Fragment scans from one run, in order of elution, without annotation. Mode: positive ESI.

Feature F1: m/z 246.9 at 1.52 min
71.0 25
82.9 34
85.0 66
89.1 44
99.0 70
104.7 25
106.9 999
112.6 47
134.9 41
140.6 129
147.8 39
176.6 37
184.9 36
200.7 63
202.8 37
207.5 46
211.1 37
217.3 49
218.7 616
222.8 44
226.8 35
228.2 59
229.1 254
231.1 42
234.0 89
235.2 100
236.3 183
241.2 77

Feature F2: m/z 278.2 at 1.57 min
151.2 35
165.2 34
166.1 999
167.2 39
278.2 409

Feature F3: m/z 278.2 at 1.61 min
151.1 60
165.3 27
166.1 999
167.1 25
278.2 383

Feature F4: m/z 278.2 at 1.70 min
151.1 42
166.1 999
167.1 29
278.2 404

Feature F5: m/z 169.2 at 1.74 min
59.2 48
91.4 37
93.2 45
99.0 30
109.0 76
111.1 35
122.9 38
123.9 39
125.7 118
128.0 87
133.0 26
136.8 24
140.0 27
141.0 32
142.3 77
144.9 63
145.7 999
150.9 442
151.8 228
157.4 126
162.0 23
163.6 135
164.6 39
165.6 50

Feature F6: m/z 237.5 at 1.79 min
87.2 198
122.9 142
132.9 340
147.4 162
148.8 167
155.9 86
158.7 204
161.0 251
163.0 160
169.0 149
173.3 95
174.7 75
178.4 319
180.0 96
181.1 83
189.8 85
191.0 207
192.0 600
193.1 180
199.1 187
201.5 140
206.0 125
208.8 377
213.6 127
219.0 999
227.0 76
228.8 214
233.6 99

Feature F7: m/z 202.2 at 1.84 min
127.1 77
129.0 609
142.7 83
146.9 234
149.8 63
153.7 90
155.1 338
155.9 497
161.6 279
162.7 131
164.7 188
165.4 84
167.3 177
169.1 104
169.7 89
171.0 604
172.0 106
173.2 63
175.1 174
177.5 153
179.4 116
182.3 207
183.3 75
184.1 499
191.2 135
192.1 137
193.2 999
197.1 69

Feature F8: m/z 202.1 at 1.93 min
110.9 233
128.2 107
128.9 448
138.0 57
140.7 59
146.8 148
148.1 209
149.6 99
154.4 138
155.1 124
155.9 507
156.9 82
158.9 57
161.6 122
162.4 77
164.4 85
166.2 65
169.8 116
171.0 554
175.9 71
177.6 72
182.5 195
183.4 81
184.1 354
184.8 72
191.5 187
193.2 999
201.9 136

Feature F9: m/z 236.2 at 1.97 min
74.8 427
83.0 48
85.1 70
86.9 335
92.8 79
100.7 106
103.0 263
104.8 302
113.0 72
127.6 99
128.4 38
129.6 84
130.8 999
144.2 604
144.8 39
157.1 57
158.6 180
162.1 56
177.1 49
188.8 121
190.2 580
199.7 52
200.3 62
203.3 77
215.2 78
218.1 387
218.9 118
236.1 164

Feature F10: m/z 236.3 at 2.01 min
74.2 90
75.0 200
85.0 215
86.8 166
93.0 92
94.1 52
102.1 47
103.1 35
104.6 251
106.2 53
116.2 44
123.1 120
130.0 158
130.8 999
131.8 97
141.7 80
143.8 337
146.9 84
159.0 141
161.9 69
176.3 66
190.1 245
191.7 90
193.0 82
205.9 118
218.0 516
226.2 100
227.5 34

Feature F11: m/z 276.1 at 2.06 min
130.2 35
158.0 28
160.1 48
170.0 35
176.0 63
180.0 99
182.0 68
189.9 36
194.0 29
194.8 43
195.8 55
198.1 72
201.8 59
208.0 108
209.0 49
212.1 83
221.9 47
226.1 51
230.1 999
231.0 36
235.6 31
240.1 221
244.0 70
246.1 55
257.2 32
258.0 227
258.8 27
266.7 35

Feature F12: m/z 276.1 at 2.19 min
130.0 53
132.0 25
150.1 81
152.2 35
160.1 23
160.9 88
162.2 44
170.2 29
176.0 30
179.9 144
182.1 97
189.8 25
196.0 43
198.1 113
200.0 59
208.0 102
210.0 35
218.1 28
226.0 88
230.0 999
233.9 45
240.0 269
244.2 88
246.3 78
247.0 29
257.0 37
258.0 232
266.9 37

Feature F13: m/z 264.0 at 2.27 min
137.0 43
151.0 47
152.1 999
160.5 41
191.6 40
193.1 29
204.7 23
218.2 23
222.8 22
234.8 64
235.9 70
236.7 42
240.8 33
246.1 115
246.9 228
264.1 328

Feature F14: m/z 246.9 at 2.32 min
84.7 38
88.9 152
98.6 114
106.2 206
106.8 999
119.8 50
130.8 30
140.1 93
140.9 108
171.8 43
184.9 85
188.1 62
190.1 76
199.9 53
200.9 37
204.8 78
210.3 57
210.9 75
216.5 36
217.7 167
218.7 370
224.1 90
227.8 52
229.0 194
234.5 82
236.4 188
243.9 65
246.9 48

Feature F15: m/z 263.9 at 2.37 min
137.1 46
152.1 999
191.7 24
206.6 27
232.2 26
234.7 150
242.5 24
246.2 90
246.9 86
264.0 246

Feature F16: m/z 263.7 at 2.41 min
137.0 105
150.7 21
152.0 999
176.9 25
191.7 31
208.8 24
216.9 41
234.7 121
235.8 41
245.0 27
245.8 25
263.5 65

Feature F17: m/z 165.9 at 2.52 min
86.8 20
102.4 22
107.1 66
107.9 35
108.8 50
120.1 84
121.9 155
122.9 88
128.1 34
131.0 147
138.6 35
141.9 59
142.9 37
145.5 20
147.0 70
147.9 298
148.8 999
151.1 604
152.2 24
153.5 112
162.3 45
163.7 121
166.3 48

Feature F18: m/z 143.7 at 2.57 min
71.1 50
75.0 28
84.0 296
85.0 385
85.9 53
87.9 173
96.8 74
98.1 147
98.9 59
100.9 35
101.8 134
103.0 66
109.7 21
115.1 111
115.8 125
117.3 31
119.9 213
120.6 35
125.1 97
126.0 999
127.2 92
129.3 37
131.4 34
133.7 68
138.0 46
139.8 62
140.9 89
143.7 132

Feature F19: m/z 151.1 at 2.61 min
45.3 47
62.8 158
81.2 30
88.9 480
95.1 44
97.3 27
105.0 29
106.0 130
107.0 57
108.1 92
109.3 54
114.0 41
123.2 79
127.7 999
132.9 933
134.2 99
137.2 73
137.9 46
139.1 250
145.5 117
147.9 136
149.2 22

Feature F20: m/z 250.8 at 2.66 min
92.3 120
116.9 114
138.2 999
139.4 99
155.3 102
159.5 103
165.1 140
173.2 103
175.0 210
176.9 185
178.2 131
180.6 91
188.1 338
190.7 179
194.8 305
198.8 87
205.0 267
206.0 454
207.1 105
216.8 87
221.4 96
223.0 563
225.4 188
226.3 84
228.1 330
229.2 119
233.0 751
238.7 93

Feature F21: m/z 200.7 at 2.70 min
70.8 20
87.8 33
110.9 95
128.8 999
132.1 29
146.7 89
158.3 70
158.9 78
159.9 69
164.3 91
172.5 118
173.5 54
174.9 25
176.5 25
177.7 38
180.7 30
182.0 33
182.9 263
190.7 30
192.1 118
195.0 24
196.8 39
197.6 28
201.0 129

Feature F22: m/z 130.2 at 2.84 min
56.6 20
73.0 51
74.0 999
85.0 193
95.0 30
99.6 76
110.9 31
117.2 95
118.7 76
119.8 63
127.1 40
127.8 131
130.0 105

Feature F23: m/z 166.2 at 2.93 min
84.2 52
85.9 37
91.0 34
93.3 25
105.2 38
106.2 64
109.0 62
120.4 98
122.2 139
123.1 63
124.3 84
125.7 110
130.2 59
130.9 74
139.2 29
141.3 44
143.0 71
147.1 83
148.0 554
148.8 999
150.1 80
151.1 707
154.0 159
154.6 31
156.2 24
158.5 71
161.2 59
165.9 55

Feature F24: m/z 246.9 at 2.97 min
84.8 103
88.9 100
97.9 36
98.7 102
106.7 999
117.8 36
140.7 365
174.9 29
183.3 57
191.0 38
192.9 124
200.1 46
202.2 46
210.8 45
215.2 33
217.7 87
218.8 417
222.2 59
227.9 81
228.8 231
229.8 47
235.9 54
236.8 150
240.5 79
241.7 30
242.8 36
243.7 43
247.1 33

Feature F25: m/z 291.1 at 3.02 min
88.9 38
113.0 24
132.9 102
141.3 31
150.9 999
229.0 40
245.0 37
246.2 31
247.9 46
260.9 26
261.7 161
263.0 23
278.6 32
279.9 34
282.1 45

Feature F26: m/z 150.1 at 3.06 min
79.1 318
99.5 371
105.0 161
106.0 999
107.2 162
120.5 371
133.9 453
144.7 107
145.9 343
146.7 171
147.8 305

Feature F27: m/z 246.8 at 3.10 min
71.5 33
84.5 111
88.9 85
98.5 42
105.0 75
107.0 999
140.6 69
175.0 54
210.4 59
217.0 94
218.0 136
218.9 136
219.5 49
222.7 32
223.4 43
228.2 84
228.9 181
231.6 25
235.2 38
236.2 105
240.0 41

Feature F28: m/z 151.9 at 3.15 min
45.1 77
46.6 20
88.9 779
89.9 38
107.0 94
108.0 95
109.1 62
110.1 64
111.0 47
114.5 20
123.1 209
123.8 77
124.9 119
126.1 52
127.6 999
128.7 227
130.2 23
131.1 64
132.9 436
134.1 268
139.1 112
140.1 204
145.4 197
146.7 41
148.0 56
150.2 65
151.8 106

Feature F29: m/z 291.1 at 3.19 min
89.0 40
132.9 57
140.6 24
150.9 999
167.9 35
261.5 118
262.9 23
271.6 38
272.8 29
276.2 27
279.4 178
285.2 28

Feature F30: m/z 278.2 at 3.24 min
151.2 40
166.1 999
167.1 20
261.0 29
278.2 496

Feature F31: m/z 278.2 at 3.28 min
151.1 113
165.1 33
166.1 999
278.2 423

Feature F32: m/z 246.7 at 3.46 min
84.9 63
88.9 196
98.6 104
99.4 36
106.2 173
106.9 999
114.9 56
139.9 141
140.6 180
150.7 44
170.8 35
190.1 69
191.3 64
200.5 71
205.1 40
210.3 93
217.6 88
218.8 349
222.7 70
226.7 104
228.0 110
228.9 621
229.8 92
232.5 58
235.7 133
236.5 200
240.5 51
246.7 389

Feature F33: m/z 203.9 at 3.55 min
72.9 73
82.9 482
120.1 296
122.1 224
125.1 64
141.1 99
143.9 999
146.9 174
148.3 138
151.1 65
155.1 81
157.8 64
161.0 301
161.7 893
162.9 104
175.0 483
178.0 126
179.5 590
180.6 81
183.9 77
184.9 536
186.1 463
188.9 53
191.8 311
192.7 227
197.2 55
199.5 86
204.2 829

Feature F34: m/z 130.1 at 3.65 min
55.9 50
57.0 156
74.1 999
85.0 141
88.9 57
89.6 29
111.2 30
112.8 47
114.0 149
119.7 32
127.1 23

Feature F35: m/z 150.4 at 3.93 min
88.9 97
105.1 23
105.9 355
107.0 50
109.2 93
110.2 110
120.8 42
121.8 84
122.9 380
123.9 26
127.7 999
131.7 171
132.8 550
133.9 114
138.0 204
139.8 85
144.7 270
145.6 319
150.6 222

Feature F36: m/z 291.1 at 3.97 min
89.0 32
104.8 37
132.4 31
133.0 87
140.8 27
150.9 999
209.1 44
228.7 70
234.3 21
244.8 33
259.9 24
261.2 51
261.8 175
262.9 34
273.1 23
277.1 34
279.4 143
280.4 23
281.4 24
284.0 23

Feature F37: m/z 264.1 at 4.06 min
105.1 21
108.0 25
137.1 57
152.1 999
205.8 23
234.8 138
245.7 42
246.9 623
264.1 259

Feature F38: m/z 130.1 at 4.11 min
57.1 122
72.0 37
74.0 999
83.0 53
84.0 93
111.9 88
112.8 150
117.4 26
118.8 24
126.8 48
127.6 43
130.2 64

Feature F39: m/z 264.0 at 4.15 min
137.0 83
151.3 41
152.1 999
206.0 21
218.8 23
234.8 38
240.7 22
245.0 57
246.1 65
246.9 324
252.6 34
264.2 270

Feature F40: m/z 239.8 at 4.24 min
89.0 315
105.2 70
118.0 36
122.0 999
124.8 99
132.9 570
147.1 32
150.8 50
157.1 66
160.6 40
162.9 88
168.9 69
175.9 79
177.0 151
178.9 30
184.5 30
195.0 995
197.0 64
202.5 56
210.5 51
211.3 49
215.8 38
220.8 232
221.9 36
223.0 209
232.3 28
233.8 32
236.5 47

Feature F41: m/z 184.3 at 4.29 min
85.1 72
86.2 190
105.2 125
122.9 122
124.0 134
138.8 67
140.2 66
141.0 111
142.9 403
144.0 290
145.1 62
152.1 93
157.2 81
158.8 155
160.7 205
161.7 999
163.4 147
164.5 126
165.9 320
166.9 428
167.9 68
169.2 148
171.8 964
173.8 143
174.9 186
180.2 491
180.9 145
181.5 255

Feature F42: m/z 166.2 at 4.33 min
100.0 26
119.2 52
120.1 510
121.2 41
122.1 25
122.9 137
125.7 68
129.7 30
130.9 71
135.2 24
146.4 37
148.0 164
148.9 710
149.6 54
151.2 999
152.0 185
153.6 56
160.8 159
161.8 106

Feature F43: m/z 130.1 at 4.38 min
56.8 36
67.4 83
71.4 83
74.0 999
74.9 79
78.7 23
83.8 34
84.8 165
88.0 55
102.1 49
111.0 31
111.9 27
112.8 39
114.1 31

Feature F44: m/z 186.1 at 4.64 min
70.9 48
87.8 41
99.1 69
115.1 50
116.0 999
125.0 23
140.1 20
142.1 67
143.1 38
144.1 21
158.5 35
161.5 27
168.0 148
169.0 136
173.5 31
176.7 28

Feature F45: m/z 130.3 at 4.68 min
44.3 128
57.0 300
60.0 119
73.9 999
75.1 191
84.0 117
85.2 216
88.2 161
111.0 67
112.2 129
113.0 80

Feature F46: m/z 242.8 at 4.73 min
114.1 51
123.1 49
129.0 72
147.6 55
150.6 45
169.9 94
171.5 55
184.0 45
186.6 60
187.7 84
188.7 97
196.0 47
197.5 62
199.8 74
201.1 102
202.7 56
208.1 112
210.9 46
211.9 42
213.4 77
214.9 74
215.7 68
224.2 156
225.1 999
226.2 197
229.0 45
232.9 48
242.9 172

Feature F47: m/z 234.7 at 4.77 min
91.9 88
98.3 42
105.0 226
120.9 96
122.0 999
122.7 556
146.1 77
162.2 366
169.8 54
176.1 96
179.0 342
180.0 84
180.7 798
187.7 76
188.9 312
192.7 79
201.1 63
203.9 49
204.9 156
205.8 128
206.6 467
207.5 80
212.2 115
215.8 399
216.5 163
217.2 310
219.8 129
235.1 152

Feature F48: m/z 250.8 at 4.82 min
116.7 123
134.4 102
138.1 764
147.0 216
159.1 233
164.1 157
166.0 127
166.8 122
169.0 96
184.8 137
190.9 144
192.1 225
192.9 113
206.1 706
210.4 186
212.7 96
214.3 225
215.1 167
221.7 276
223.0 603
226.7 229
232.6 999
233.2 96
234.1 161
236.9 513
241.7 145
244.9 121
250.8 268

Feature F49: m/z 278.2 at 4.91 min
151.2 54
166.1 999
167.2 35
278.2 385

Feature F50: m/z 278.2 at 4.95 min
151.2 62
166.1 999
166.8 33
278.1 429

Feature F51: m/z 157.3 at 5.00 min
58.7 165
85.1 999
86.1 486
87.1 701
93.2 82
96.8 96
97.4 212
99.1 908
106.8 449
113.4 92
114.2 329
115.3 377
116.1 190
124.8 197
127.2 313
128.0 142
128.9 162
130.2 256
137.4 111
138.1 195
138.7 276
139.9 465
140.7 380
145.1 173
146.8 115
147.8 112
153.4 120
157.0 452
